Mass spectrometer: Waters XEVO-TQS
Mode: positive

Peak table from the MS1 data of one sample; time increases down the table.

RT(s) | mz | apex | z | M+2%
783 | 402.266 | 2.6e6 | - | -
783 | 388.905 | 2.5e6 | 2 | -
783 | 91.272 | 2.3e6 | - | -
783 | 409.198 | 2.3e6 | - | -
783 | 346.363 | 2.3e6 | - | -
783 | 409.009 | 2.2e6 | - | -
783 | 409.387 | 2.1e6 | - | -
783 | 90.831 | 2.0e6 | - | -
783 | 363.001 | 2.0e6 | - | -
783 | 374.346 | 2.0e6 | - | -
783 | 363.064 | 2.0e6 | - | -
783 | 389.346 | 1.9e6 | - | -
783 | 240.790 | 1.9e6 | - | -
783 | 402.140 | 1.9e6 | - | -
783 | 374.283 | 1.8e6 | - | -
783 | 335.207 | 1.8e6 | - | -
783 | 90.579 | 1.7e6 | - | -
783 | 408.757 | 1.7e6 | - | -
783 | 408.694 | 1.7e6 | - | -
783 | 335.585 | 1.6e6 | - | -
783 | 371.069 | 1.6e6 | - | -
783 | 95.685 | 1.6e6 | - | -
783 | 371.699 | 1.5e6 | - | -
783 | 374.094 | 1.5e6 | - | -
783 | 149.077 | 1.5e6 | - | -
783 | 164.206 | 1.3e6 | - | -
783 | 268.838 | 1.2e6 | - | -
785 | 458.608 | 4.6e7 | 2 | -
785 | 459.554 | 2.0e7 | - | -
785 | 459.680 | 1.7e7 | - | -
785 | 361.993 | 1.5e7 | - | -
785 | 362.119 | 1.3e7 | - | -
785 | 388.590 | 5.9e6 | - | -
785 | 388.211 | 5.3e6 | 2 | -
785 | 388.022 | 5.3e6 | - | -
785 | 388.526 | 5.0e6 | 2 | -
785 | 359.661 | 4.8e6 | - | -
785 | 388.085 | 4.7e6 | - | -
785 | 459.995 | 4.5e6 | - | -
785 | 460.184 | 4.4e6 | - | -
